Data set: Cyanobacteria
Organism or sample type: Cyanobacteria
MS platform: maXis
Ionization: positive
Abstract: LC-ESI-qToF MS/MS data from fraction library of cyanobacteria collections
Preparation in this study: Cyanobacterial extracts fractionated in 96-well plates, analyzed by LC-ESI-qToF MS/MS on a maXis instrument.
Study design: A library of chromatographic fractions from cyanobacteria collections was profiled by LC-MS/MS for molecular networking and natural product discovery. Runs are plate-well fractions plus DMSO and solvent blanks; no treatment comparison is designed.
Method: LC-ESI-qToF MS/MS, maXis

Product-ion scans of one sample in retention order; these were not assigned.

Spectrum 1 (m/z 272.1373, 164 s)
peakList = [(100.0737, 293), (126.1655, 222), (130.8922, 299), (142.1233, 334), (149.0921, 246), (152.9514, 258), (158.9960, 264), (160.0818, 334), (160.1324, 544), (167.1022, 228), (168.9260, 252), (169.0890, 222), (185.0706, 269), (192.1053, 322), (195.0987, 217), (203.1111, 392), (205.1063, 275), (211.9837, 217), (224.0157, 217), (224.2093, 258), (229.1373, 217), (230.1335, 404), (251.0240, 269), (253.0936, 222), (261.1738, 340), (270.1067, 240), (270.1820, 258), (272.1361, 10000)]

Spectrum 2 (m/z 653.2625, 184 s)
peakList = [(208.0929, 4909), (349.6557, 2076), (373.1595, 1620), (422.0067, 1468), (473.7254, 1594), (492.6519, 1570), (502.6590, 1544), (511.7623, 1417), (548.6938, 1570), (551.7142, 1822), (556.7069, 2253), (557.2057, 1974), (557.6974, 1570), (558.2089, 2810), (560.7054, 2178), (561.2058, 2025), (561.3766, 1417), (578.7056, 1747), (632.2900, 1443), (633.7531, 3518), (642.2598, 1924), (649.2708, 2127), (649.7482, 2835), (650.2534, 3443), (650.7539, 4201), (651.2426, 4050), (651.7443, 4050), (653.2615, 10000)]

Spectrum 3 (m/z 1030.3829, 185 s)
peakList = [(253.1889, 878), (267.0835, 770), (395.2967, 894), (466.1345, 832), (500.1769, 970), (513.2538, 894), (739.2029, 786), (834.3223, 770), (910.4387, 909), (911.4308, 801), (928.4503, 1941), (929.4430, 3035), (930.4397, 1957), (932.4159, 1279), (933.4175, 1063), (943.4727, 878), (946.4058, 1032), (947.4236, 970), (950.4250, 8550), (951.4283, 3667), (952.4338, 1726), (964.4527, 1356), (1018.5081, 970), (1024.3439, 1973), (1025.3547, 1694), (1026.3568, 1464), (1027.3729, 940), (1030.3793, 10000)]

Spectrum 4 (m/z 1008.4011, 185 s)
peakList = [(101.9200, 453), (183.1562, 505), (184.1433, 691), (212.1381, 629), (242.0220, 917), (243.0231, 474), (243.1069, 526), (268.1677, 495), (282.1443, 546), (328.0293, 515), (368.0639, 464), (395.2805, 588), (406.2086, 453), (478.1331, 1144), (480.1279, 670), (541.9365, 557), (561.6786, 670), (582.1149, 495), (728.6622, 639), (854.4649, 464), (910.4278, 1165), (911.4327, 1711), (912.4532, 969), (928.4398, 10000), (929.4497, 4011), (930.4402, 1681), (931.4554, 763), (989.4577, 753)]

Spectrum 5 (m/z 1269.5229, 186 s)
peakList = [(241.1590, 977), (334.2038, 1091), (370.8642, 1023), (436.2340, 1704), (549.6781, 955), (556.6995, 932), (642.7555, 932), (739.4086, 1046), (774.6323, 1136), (928.4109, 955), (939.1937, 932), (965.7210, 977), (990.3242, 909), (1030.3936, 2295), (1055.3475, 977), (1082.4116, 1295), (1082.5330, 955), (1083.4213, 932), (1084.4192, 1023), (1085.4147, 1409), (1116.4121, 1000), (1128.4005, 1136), (1165.4360, 1000), (1175.2881, 932), (1177.1857, 977), (1212.8989, 1182), (1267.5187, 6934), (1269.5223, 10000)]

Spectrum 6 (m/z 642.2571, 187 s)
peakList = [(113.0711, 1111), (140.1059, 2986), (168.1015, 4248), (169.1046, 903), (208.0953, 2118), (224.1003, 1643), (228.0037, 2153), (230.0001, 1169), (251.1401, 868), (334.1786, 1400), (349.6610, 1077), (436.2432, 2720), (437.2440, 1122), (541.2665, 810), (549.6912, 1921), (550.6957, 1552), (551.1928, 903), (551.6999, 822), (573.3005, 787), (619.7795, 995), (621.7730, 1470), (622.2737, 1505), (632.2671, 10000), (632.7668, 3416), (633.2684, 8853), (633.7684, 4907), (634.2703, 2698), (634.7623, 833)]

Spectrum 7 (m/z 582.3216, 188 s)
peakList = [(140.1079, 1951), (150.0900, 2578), (168.1000, 5537), (183.1130, 1058), (207.0773, 1339), (209.1278, 1355), (224.1032, 2198), (280.1620, 1504), (309.1820, 1240), (334.1783, 1438), (336.1887, 992), (426.7667, 1074), (436.2479, 2347), (437.2462, 1074), (447.2604, 1289), (448.2737, 1769), (465.2692, 1438), (480.2873, 1322), (485.2531, 1405), (493.7833, 2429), (494.2885, 2893), (494.7844, 1653), (526.8015, 1207), (539.1739, 1008), (568.3195, 1157), (580.2147, 1025), (580.7442, 1091), (582.3197, 10000)]

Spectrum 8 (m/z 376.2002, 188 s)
peakList = [(95.0846, 610), (137.0587, 641), (138.0882, 688), (162.0928, 782), (164.1058, 548), (165.1221, 626), (209.0472, 563), (226.1418, 798), (227.1245, 641), (240.9550, 720), (245.9357, 563), (277.2150, 641), (314.1008, 595), (315.1528, 986), (328.7865, 751), (331.2016, 1190), (343.3467, 610), (348.1872, 626), (364.1491, 829), (371.7844, 735), (374.1982, 579), (374.2423, 1033), (374.2791, 986), (376.2011, 10000)]

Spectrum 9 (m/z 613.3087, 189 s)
peakList = [(140.1066, 9336), (150.0945, 3059), (168.1007, 7163), (228.0005, 6279), (230.0025, 3943), (251.1406, 3501), (280.1686, 2524), (324.1978, 2240), (334.1767, 6343), (335.1809, 2240), (338.7085, 2588), (419.2760, 2334), (436.2432, 2302), (465.2668, 2366), (486.7686, 3218), (487.2808, 3154), (487.7783, 2839), (517.7407, 5298), (518.2491, 5679), (518.7529, 3787), (558.7568, 2397), (560.2549, 2588), (600.2673, 2556), (603.7882, 2935), (610.3051, 4226), (610.8012, 3564), (611.3068, 2871), (613.3078, 10000)]

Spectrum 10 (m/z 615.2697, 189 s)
peakList = [(140.1068, 3440), (168.1011, 4333), (186.1135, 992), (224.1028, 1753), (228.0048, 1158), (229.9977, 2502), (251.1375, 1841), (334.1758, 2172), (337.2002, 1180), (436.2421, 2150), (447.2536, 1400), (473.2853, 959), (486.7704, 2932), (487.2789, 1797), (558.7574, 1687), (566.2443, 1246), (599.3046, 1036), (600.2668, 1213), (600.7566, 981), (603.2845, 1290), (603.7897, 1279), (604.2819, 1676), (605.7584, 1367), (606.2676, 959), (606.7483, 959), (611.2968, 959), (613.3057, 3120), (615.2664, 10000)]

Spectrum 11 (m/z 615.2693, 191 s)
peakList = [(140.1079, 4853), (168.1023, 4296), (186.1132, 2716), (224.1045, 2389), (228.0000, 5414), (229.0016, 1599), (252.1745, 1368), (292.1609, 2486), (334.1749, 3853), (352.1831, 3756), (375.0746, 1599), (436.2387, 4026), (437.2475, 1406), (452.2648, 1695), (478.7578, 1734), (486.7755, 2099), (487.2705, 2292), (487.7651, 1849), (537.3011, 1579), (559.7536, 1638), (560.2596, 1734), (600.7721, 1772), (601.2693, 2523), (601.7816, 2389), (606.7321, 1483), (607.7646, 1675), (613.3091, 1927), (615.2676, 10000)]

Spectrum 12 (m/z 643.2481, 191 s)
peakList = [(140.1074, 2271), (168.1028, 3164), (169.1042, 1290), (186.1140, 900), (208.0944, 2343), (228.0025, 2279), (229.9988, 2327), (334.1733, 773), (335.1735, 789), (403.7136, 884), (436.2429, 2351), (539.7181, 813), (549.6967, 884), (550.1959, 1132), (550.6953, 1705), (551.1887, 1929), (573.3007, 845), (622.2744, 1163), (622.7797, 1012), (623.2712, 757), (625.2605, 932), (632.2662, 10000), (632.7686, 4248), (633.2672, 9346), (633.7689, 5737), (634.2657, 5615), (634.7687, 1378), (643.2461, 2844)]
